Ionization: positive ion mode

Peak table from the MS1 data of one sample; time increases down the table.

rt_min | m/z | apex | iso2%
13.38 | 487.331 | 1.4e1 | -
13.39 | 184.984 | 5.1e1 | -
13.39 | 100.965 | 1.2e1 | -
13.41 | 110.025 | 2.0e1 | -
13.41 | 117.960 | 1.2e1 | -
13.43 | 112.518 | 2.7e1 | -
13.43 | 117.969 | 1.4e1 | -
13.44 | 336.315 | 3.2e1 | -
13.45 | 537.153 | 3.4e1 | -
13.46 | 290.595 | 4.5e1 | -
13.47 | 145.959 | 2.2e1 | -
13.48 | 338.263 | 2.7e1 | -
13.48 | 917.419 | 2.3e1 | -
13.49 | 145.954 | 2.0e1 | -
13.50 | 639.078 | 3.4e1 | -
13.50 | 473.239 | 3.4e1 | -
13.50 | 491.248 | 4.4e1 | -
13.50 | 271.085 | 4.4e1 | -
13.50 | 182.962 | 3.6e1 | -
13.50 | 111.124 | 1.5e1 | -
13.51 | 115.966 | 2.8e1 | -
13.52 | 685.071 | 1.7e1 | -
13.52 | 989.431 | 1.3e1 | -
13.53 | 223.982 | 1.8e1 | -
13.54 | 271.082 | 4.8e1 | -
13.54 | 540.650 | 1.5e1 | -
13.55 | 641.069 | 1.4e1 | -
13.56 | 536.148 | 4.0e1 | -
13.56 | 507.221 | 3.2e1 | -
13.56 | 1019.375 | 2.3e1 | -
13.56 | 537.154 | 6.1e1 | -
13.56 | 291.599 | 3.8e1 | -
13.56 | 968.472 | 2.0e1 | -
13.56 | 492.233 | 1.3e1 | -
13.57 | 337.257 | 6.8e1 | -
13.57 | 711.153 | 5.4e1 | -
13.57 | 988.424 | 4.9e1 | -
13.57 | 511.689 | 4.6e1 | -
13.57 | 1023.370 | 3.9e1 | -
13.57 | 917.437 | 3.1e1 | -
13.57 | 894.409 | 2.4e1 | -
13.57 | 781.250 | 2.0e1 | -
13.57 | 918.418 | 1.2e1 | -
13.58 | 304.965 | 4.2e1 | -
13.58 | 141.980 | 3.1e1 | -
13.58 | 101.075 | 1.8e1 | -
13.59 | 140.998 | 2.9e1 | -
13.59 | 449.233 | 2.2e1 | -
13.59 | 1020.373 | 2.0e1 | -
13.59 | 1503.598 | 1.9e1 | -
13.59 | 579.136 | 1.4e1 | -
13.59 | 539.648 | 1.3e1 | -
13.60 | 580.164 | 2.5e1 | -
13.60 | 528.295 | 2.4e1 | -
13.60 | 1122.282 | 1.4e1 | -
13.60 | 510.702 | 1.2e1 | -
13.60 | 779.266 | 1.2e1 | -
13.61 | 337.263 | 7.2e1 | -
13.61 | 511.192 | 6.7e1 | -
13.61 | 947.441 | 3.8e1 | -
13.61 | 780.244 | 1.6e1 | -
13.61 | 512.186 | 3.7e1 | -
13.61 | 579.147 | 2.2e1 | -
13.61 | 243.876 | 2.0e1 | -
13.61 | 100.016 | 1.5e1 | -
13.62 | 534.245 | 2.8e1 | -
13.62 | 292.100 | 1.6e1 | -
13.63 | 624.148 | 1.1e1 | -
13.64 | 1018.338 | 1.1e1 | -
13.65 | 245.876 | 1.2e1 | -
13.66 | 448.231 | 6.7e1 | -
13.66 | 640.069 | 1.2e1 | -
13.67 | 243.883 | 2.8e1 | -
13.67 | 967.441 | 2.3e1 | -
13.67 | 607.120 | 1.4e1 | -
13.68 | 113.964 | 1.4e1 | -
13.68 | 687.064 | 1.1e1 | -
13.69 | 417.215 | 5.8e1 | -
13.69 | 457.207 | 2.5e1 | -
13.69 | 117.965 | 1.3e1 | -
13.70 | 639.081 | 2.8e1 | -
13.70 | 101.076 | 2.3e1 | -
13.70 | 142.992 | 1.7e1 | -
13.71 | 100.015 | 1.4e1 | -
13.72 | 333.126 | 3.6e1 | -
13.72 | 141.982 | 3.4e1 | -
13.72 | 114.020 | 1.2e1 | -
13.72 | 101.511 | 1.2e1 | -
13.74 | 145.956 | 2.4e1 | -
13.75 | 839.436 | 1.1e1 | -
13.76 | 376.303 | 2.6e1 | -
13.77 | 545.341 | 3.3e1 | -
13.77 | 223.986 | 2.1e1 | -
13.77 | 748.368 | 1.4e1 | -
13.77 | 747.374 | 2.7e1 | -
13.77 | 158.965 | 2.4e1 | -
13.78 | 417.221 | 4.6e1 | -
13.78 | 112.521 | 3.3e1 | -
13.78 | 742.407 | 1.4e1 | -
13.80 | 417.214 | 5.6e1 | -
